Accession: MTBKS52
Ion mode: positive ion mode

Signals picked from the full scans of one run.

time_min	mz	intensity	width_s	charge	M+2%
17.46	702.634	4.7e1	4	-	-
17.46	427.268	1.9e1	5	-	-
17.47	590.522	8.4e1	12	-	-
17.47	678.618	8.0e1	6	-	-
17.47	619.545	6.4e1	14	-	-
17.47	534.459	4.7e1	19	-	-
17.47	961.502	2.5e1	4	-	-
17.47	147.929	1.6e1	4	-	-
17.48	338.328	7.0e1	9	-	-
17.48	581.530	6.3e1	5	-	-
17.48	635.566	6.0e1	4	-	-
17.48	656.546	5.6e1	6	-	-
17.48	684.581	5.2e1	11	-	-
17.48	687.594	4.6e1	7	-	-
17.48	362.912	4.4e1	5	-	-
17.48	572.471	4.2e1	6	-	-
17.48	959.491	2.8e1	4	-	-
17.48	838.736	2.0e1	5	-	-
17.49	596.562	8.6e1	7	-	-
17.49	538.497	7.1e1	14	-	-
17.49	658.562	6.1e1	3	-	-
17.49	601.487	5.2e1	7	-	-
17.49	700.595	4.6e1	7	-	-
17.49	720.646	4.3e1	4	-	-
17.49	573.462	3.5e1	5	-	-
17.50	590.510	8.8e1	7	-	-
17.50	662.600	8.7e1	20	-	-
17.50	645.545	6.8e1	6	-	-
17.50	563.488	5.0e1	5	-	-
17.50	587.480	4.2e1	4	-	-
17.50	469.891	3.8e1	7	-	-
17.50	760.680	3.0e1	4	-	-
17.50	505.416	2.2e1	5	-	-
17.50	673.814	1.7e1	5	-	-
17.51	526.490	5.5e1	8	-	-
17.51	547.452	3.5e1	6	-	-
17.51	711.618	2.8e1	3	-	-
17.51	102.092	2.0e1	8	-	-
17.51	537.867	2.0e1	4	-	-
17.51	568.529	9.1e1	5	-	-
17.51	675.596	4.2e1	6	-	-
17.51	561.474	4.2e1	15	-	-
17.51	510.461	4.1e1	16	-	-
17.51	736.656	4.0e1	5	-	-
17.51	599.471	3.7e1	5	-	-
17.51	671.548	3.5e1	3	-	-
17.51	555.519	3.4e1	3	-	-
17.51	419.297	3.2e1	6	-	-
17.52	730.635	5.1e1	6	-	-
17.52	597.556	4.5e1	3	-	-
17.52	512.486	4.2e1	15	-	-
17.52	508.444	3.9e1	6	-	-
17.52	570.547	3.2e1	4	-	-
17.52	495.435	2.7e1	5	-	-
17.52	527.503	2.0e1	6	-	-
17.52	722.561	1.6e1	4	-	-
17.53	656.554	5.0e1	12	-	-
17.53	629.522	4.8e1	14	-	-
17.53	627.510	4.0e1	8	-	-
17.53	587.489	3.9e1	7	-	-
17.53	537.473	3.9e1	6	-	-
17.53	535.458	3.8e1	11	-	-
17.53	498.869	3.3e1	6	-	-
17.53	528.515	2.6e1	4	-	-
17.53	492.411	2.1e1	9	-	-
17.53	484.459	1.8e1	5	-	-
17.54	582.545	9.2e1	29	-	-
17.54	634.571	9.1e1	5	-	-
17.54	664.608	8.4e1	27	-	-
17.54	576.507	7.1e1	9	-	-
17.54	540.510	6.4e1	11	-	-
17.54	548.479	5.6e1	5	-	-
17.54	677.608	4.6e1	3	-	-
17.54	512.468	3.4e1	5	-	-
17.54	712.598	3.2e1	6	-	-
17.54	532.437	3.1e1	3	-	-
17.54	533.438	2.7e1	4	-	-
17.54	507.432	2.4e1	8	-	-
17.54	530.432	2.0e1	4	-	-
17.54	500.469	1.9e1	6	-	-
17.55	590.520	7.4e1	10	-	-
17.55	568.539	6.7e1	10	-	-
17.55	605.515	6.5e1	3	-	-
17.55	538.493	6.4e1	15	-	-
17.55	574.486	5.3e1	6	-	-
17.55	1021.555	5.2e1	5	-	-
17.55	521.447	2.9e1	3	-	-
17.56	623.573	7.5e1	7	-	-
17.56	562.484	7.3e1	10	-	-
17.56	688.607	6.6e1	3	-	-
17.56	616.525	6.5e1	13	-	-
17.56	524.477	6.1e1	15	1	-
17.56	548.468	5.8e1	13	-	-
17.56	565.499	5.7e1	6	-	-
17.56	642.529	5.2e1	4	-	-
17.56	673.584	5.1e1	3	-	-
17.56	716.641	5.0e1	4	-	-
17.56	671.565	3.7e1	5	-	-
17.56	496.448	3.5e1	12	-	-
17.56	517.410	2.2e1	7	-	-
17.56	578.516	9.2e1	17	-	-
17.56	652.612	7.0e1	3	-	-
17.56	595.555	5.7e1	9	-	-
17.56	551.489	5.1e1	17	-	-
17.56	715.595	3.5e1	6	-	-
17.57	646.565	9.0e1	7	-	-
17.57	664.599	7.8e1	5	-	-
17.57	624.574	7.3e1	7	-	-
17.57	617.523	5.7e1	12	-	-
17.57	595.544	5.6e1	8	-	-
17.57	577.505	4.9e1	6	-	-
17.57	429.345	4.8e1	4	-	-
17.57	522.459	4.6e1	13	-	-
17.58	633.549	5.8e1	6	-	-
17.58	640.542	4.7e1	5	-	-
17.58	182.188	4.2e1	3	-	-
17.58	615.505	3.5e1	5	-	-
17.58	587.467	3.2e1	4	-	-
17.58	494.426	3.0e1	4	-	-
17.58	549.481	3.0e1	4	-	-
17.58	304.956	2.1e1	4	-	-
17.58	722.378	2.1e1	3	-	-
17.59	602.512	5.5e1	2	-	-
17.59	637.590	4.2e1	7	-	-
17.59	413.242	3.8e1	9	-	-
17.59	197.967	2.5e1	5	-	-
17.59	783.120	1.8e1	3	-	-
17.59	442.288	1.8e1	5	-	-
17.60	129.990	4.7e1	19	-	-
17.60	643.526	4.6e1	6	-	-
17.60	273.158	4.5e1	6	-	-
17.60	326.863	3.5e1	10	-	-
17.61	105.959	5.3e1	4	-	-
17.61	682.576	4.8e1	3	-	-
17.61	102.132	3.8e1	9	-	-
17.61	229.137	3.7e1	5	-	-
17.61	569.544	2.8e1	4	-	-
17.61	102.097	1.6e1	5	-	-
17.61	186.144	4.0e1	8	-	-
17.61	547.462	3.3e1	7	-	-
17.61	710.630	3.2e1	5	-	-
17.61	785.604	2.8e1	5	-	-
17.61	841.720	1.9e1	5	-	-
17.62	624.582	7.3e1	4	-	-
17.62	834.641	2.2e1	4	-	-
17.63	628.524	4.9e1	5	-	-
17.63	718.622	4.8e1	5	-	-
17.64	802.721	7.3e1	12	-	-
17.64	522.471	2.5e1	4	-	-
17.64	597.560	2.4e1	3	-	-
17.64	537.485	2.4e1	4	-	-
17.64	625.477	2.2e1	5	-	-
17.64	970.638	2.0e1	6	-	-
17.65	666.754	4.7e1	7	-	-
17.65	598.780	3.1e1	5	-	-
17.65	959.490	2.9e1	4	-	-
17.66	706.616	5.6e1	5	-	-
17.66	716.621	4.8e1	9	-	-
17.66	619.541	4.5e1	3	-	-
17.66	1021.535	4.4e1	4	-	-
17.66	1022.571	3.8e1	4	-	-
17.66	1217.671	2.7e1	4	-	-
17.66	861.414	2.0e1	4	-	-
17.67	714.607	4.5e1	6	-	-
17.67	615.512	3.7e1	4	-	-
17.67	229.139	2.5e1	6	-	-
17.67	785.594	2.5e1	4	-	-
17.67	803.707	2.1e1	5	-	-
17.67	780.819	1.9e1	6	-	-
17.67	592.531	9.1e1	8	-	-
17.67	1042.707	8.8e1	9	1	-
17.67	647.570	4.8e1	6	-	-
17.67	720.619	4.5e1	4	-	-
17.67	1013.740	4.3e1	4	-	-
17.67	553.503	3.8e1	6	-	-
17.67	613.508	3.2e1	5	-	-
17.68	870.702	5.0e1	9	-	-
17.68	1246.637	4.6e1	7	-	-
17.68	655.524	3.4e1	4	-	-
17.68	1221.642	3.3e1	10	-	-
17.68	1278.594	3.1e1	6	-	-
17.68	1210.584	3.1e1	7	-	-
17.68	1482.510	2.5e1	4	-	-
17.68	1181.639	2.1e1	5	-	-
17.68	1126.625	1.8e1	7	-	-
17.69	1178.665	6.3e1	9	-	-
17.69	672.578	6.2e1	6	-	-
17.69	644.545	5.6e1	4	-	-
17.69	605.852	5.3e1	7	-	-
17.69	508.443	2.9e1	3	-	-
17.69	102.092	2.6e1	7	-	-
17.69	1113.654	1.9e1	4	-	-
17.70	734.711	7.1e1	8	-	-
17.70	877.770	5.2e1	11	-	-
17.70	700.604	5.1e1	6	-	-
17.70	591.515	4.2e1	3	-	-
17.70	681.544	3.3e1	4	-	-
17.70	1222.621	3.0e1	9	-	-
17.70	531.416	2.7e1	5	-	-
17.70	559.460	2.7e1	4	-	-
17.71	821.480	6.3e1	4	-	-
17.71	654.568	5.9e1	11	-	-
17.71	708.629	5.9e1	5	-	-
17.71	945.756	5.4e1	5	-	-
17.71	1013.720	3.9e1	7	-	-
17.71	526.495	3.8e1	8	-	-
17.72	974.723	9.0e1	8	-	-
17.72	632.551	8.2e1	13	-	-
17.72	809.788	5.8e1	9	-	-
17.72	579.509	4.9e1	8	-	-
17.72	614.504	4.2e1	8	-	-
17.72	732.641	3.9e1	4	-	-
17.72	728.618	3.8e1	6	-	-
17.72	1314.611	3.8e1	7	-	-
17.72	583.544	3.5e1	5	-	-
17.72	586.485	3.2e1	5	-	-
17.72	1382.598	2.5e1	6	-	-
17.72	557.437	2.4e1	6	-	-
17.72	674.586	6.6e1	12	-	-
17.72	741.811	6.1e1	11	-	-
17.72	673.830	5.5e1	10	-	-
17.72	661.576	4.9e1	6	-	-
17.72	669.561	4.8e1	6	-	-
17.72	560.460	3.8e1	4	-	-
17.72	561.478	3.4e1	4	-	-
17.72	1074.634	3.1e1	5	-	-
17.72	556.530	2.6e1	7	-	-
17.72	1385.551	1.7e1	2	-	-
17.73	536.475	5.4e1	13	-	-
17.73	643.541	3.8e1	3	-	-
17.73	242.919	3.2e1	4	-	-
17.73	1414.537	2.5e1	7	-	-
17.73	294.921	2.3e1	5	-	-
17.73	811.624	2.1e1	4	-	-
17.74	676.603	8.8e1	8	-	-
17.74	554.518	5.7e1	8	1	-
17.74	603.512	5.7e1	5	-	-
17.74	595.541	4.9e1	4	-	-
17.74	628.516	4.4e1	6	-	-
17.74	549.473	3.7e1	6	-	-
17.74	666.766	3.6e1	5	-	-
17.74	977.694	2.8e1	7	-	-
17.74	585.465	2.6e1	4	-	-
17.74	597.465	2.2e1	5	-	-
17.75	605.524	7.2e1	4	-	-
17.75	678.609	7.2e1	6	-	-
17.75	633.561	6.9e1	13	-	-
17.75	582.539	6.7e1	9	-	-
17.75	616.520	5.9e1	8	-	-
17.75	565.494	5.6e1	6	-	-
17.75	524.483	5.0e1	10	-	-
17.75	670.556	4.2e1	4	-	-
17.75	1006.662	3.8e1	4	-	-
17.75	667.541	3.4e1	5	-	-
17.75	559.451	2.9e1	7	-	-
17.75	909.707	2.8e1	6	-	-
17.75	544.446	2.4e1	4	-	-
17.76	596.556	8.0e1	9	-	-
17.76	692.634	7.1e1	4	-	-
17.76	540.503	6.1e1	6	-	-
17.76	562.486	6.1e1	8	-	-
17.76	668.560	6.0e1	3	-	-
17.76	649.579	5.9e1	9	-	-
17.76	718.643	5.7e1	4	-	-
17.76	704.635	5.4e1	3	-	-
17.76	522.464	4.4e1	5	-	-
17.76	534.457	4.3e1	5	-	-
17.76	710.603	4.1e1	3	-	-
17.76	681.555	3.8e1	4	-	-
17.76	1081.726	3.5e1	4	-	-
17.76	537.472	3.3e1	6	-	-
17.76	683.559	3.0e1	4	-	-
17.76	685.592	2.8e1	3	-	-
17.76	693.544	2.5e1	3	-	-
17.76	1142.610	2.4e1	3	-	-
17.76	796.696	2.3e1	4	-	-
17.76	519.421	2.3e1	6	-	-
17.77	590.515	6.9e1	8	-	-
17.77	607.546	6.7e1	10	-	-
17.77	552.501	6.7e1	8	-	-
17.77	574.489	5.1e1	11	-	-
17.77	629.515	4.9e1	11	-	-
17.77	659.568	4.9e1	8	-	-
17.77	600.501	4.4e1	5	-	-
17.77	691.616	4.3e1	4	-	-
17.77	401.911	4.1e1	4	-	-
17.77	541.517	3.1e1	4	-	-
17.77	558.451	2.8e1	7	-	-
17.77	535.452	2.7e1	4	-	-
17.77	701.581	2.5e1	5	-	-
17.77	738.633	2.3e1	5	-	-
17.77	505.406	1.8e1	4	-	-
17.78	662.590	8.5e1	7	-	-
17.78	576.501	7.9e1	7	-	-
17.78	568.534	7.6e1	4	1	-
17.78	602.506	6.6e1	11	-	-
17.78	644.551	6.5e1	5	-	-
17.78	589.498	5.4e1	6	-	-
17.78	700.616	4.0e1	3	-	-
17.78	698.601	3.5e1	9	-	-
17.78	551.485	3.3e1	3	-	-
17.78	742.620	3.2e1	6	-	-
17.78	273.159	2.9e1	3	-	-
17.78	546.462	2.6e1	4	-	-
17.78	486.235	1.5e1	3	-	-
17.78	618.544	8.7e1	14	-	-
17.78	604.536	8.0e1	5	-	-
17.78	564.502	7.5e1	15	-	-
17.78	652.593	6.0e1	4	-	-
17.78	591.510	5.5e1	4	-	-
17.78	524.473	5.2e1	6	-	-
17.78	553.511	4.7e1	6	-	-
17.78	575.476	4.6e1	6	-	-
17.78	563.482	4.5e1	9	-	-
17.78	215.124	3.1e1	5	-	-
17.79	645.563	4.2e1	2	-	-
17.81	774.515	1.9e1	4	-	-
17.82	113.019	9.3e1	3	-	-
17.82	486.783	8.5e1	2	-	-
17.82	102.036	8.3e1	2	-	-
17.82	100.016	4.9e1	2	-	-
17.83	256.906	7.6e1	4	-	-
17.83	102.512	6.0e1	2	-	-
17.83	178.990	2.7e1	7	-	-
17.83	287.881	2.6e1	5	-	-
17.83	108.969	2.5e1	2	-	-
17.83	270.877	9.1e1	3	-	-
17.83	183.960	4.8e1	4	-	-
17.83	124.958	3.4e1	4	-	-
17.85	130.010	3.6e1	8	-	-
17.85	359.786	2.3e1	4	-	-
17.86	111.984	6.9e1	2	-	-
17.87	239.882	6.8e1	6	-	-
17.87	158.003	5.7e1	9	-	-
17.87	286.871	3.8e1	4	-	-
17.87	156.964	3.2e1	3	-	-
17.88	370.814	3.8e1	4	-	-
17.88	217.854	3.2e1	5	-	-
17.89	341.794	8.0e1	5	-	-
17.89	165.984	6.8e1	5	-	-
17.89	140.955	3.1e1	7	-	-
17.89	525.648	2.7e1	3	-	-
17.89	214.885	2.3e1	4	-	-
17.89	254.904	6.9e1	6	-	-
17.89	131.930	4.9e1	5	-	-
17.89	446.682	3.1e1	3	-	-
17.89	133.932	2.6e1	4	-	-
17.91	199.984	3.5e1	5	-	-
17.91	420.766	2.9e1	2	-	-
17.91	124.963	2.2e1	5	-	-
17.91	391.758	2.0e1	5	-	-
17.91	240.880	1.6e1	3	-	-
17.92	303.870	8.3e1	5	-	-
17.92	117.939	2.9e1	6	-	-
17.92	271.879	2.3e1	7	-	-
17.92	109.025	1.6e1	7	-	-
17.93	171.993	7.1e1	13	-	-
17.93	156.969	5.0e1	13	-	-
17.93	110.522	3.2e1	16	-	-
17.94	139.973	6.4e1	4	-	-
17.94	169.977	6.3e1	13	-	-
17.94	453.759	4.4e1	4	-	-
17.94	408.754	4.0e1	3	-	-
17.94	270.870	2.9e1	4	-	-
17.94	300.886	2.2e1	5	-	-
17.94	155.997	1.8e1	6	-	-
17.94	434.686	1.6e1	2	-	-
17.94	263.852	2.9e1	5	-	-
17.95	145.932	4.3e1	6	-	-
17.96	147.968	5.9e1	13	-	-
17.96	112.963	5.6e1	18	-	-
17.97	146.975	2.4e1	8	-	-
17.98	102.021	2.7e1	9	-	-
17.98	187.956	1.8e1	5	-	-
17.99	309.831	2.0e1	4	-	-
18.00	147.971	6.8e1	12	-	-
18.00	159.966	6.2e1	18	-	-
18.00	385.801	2.5e1	6	-	-
18.00	185.961	2.7e1	4	-	-
18.00	256.883	1.9e1	6	-	-
18.00	607.618	1.7e1	5	-	-
18.00	191.929	1.7e1	4	-	-
18.01	234.940	8.5e1	12	-	-
18.01	415.725	2.0e1	7	-	-
18.03	133.976	2.3e1	5	-	-
18.04	334.857	6.0e1	12	-	-
18.04	117.939	1.9e1	7	-	-
18.05	193.916	8.1e1	13	-	-
18.05	310.833	3.9e1	9	-	-
18.05	338.831	3.7e1	5	-	-
18.05	112.022	2.1e1	5	-	-
18.05	223.904	2.0e1	4	-	-
18.05	230.887	1.7e1	7	-	-
18.05	303.866	3.5e1	8	-	-
18.05	133.973	1.8e1	6	-	-
18.06	185.958	2.8e1	8	-	-
18.07	293.831	4.6e1	4	-	-
18.07	131.972	2.2e1	6	-	-
18.07	158.001	1.8e1	4	-	-
18.10	102.017	1.6e1	5	-	-
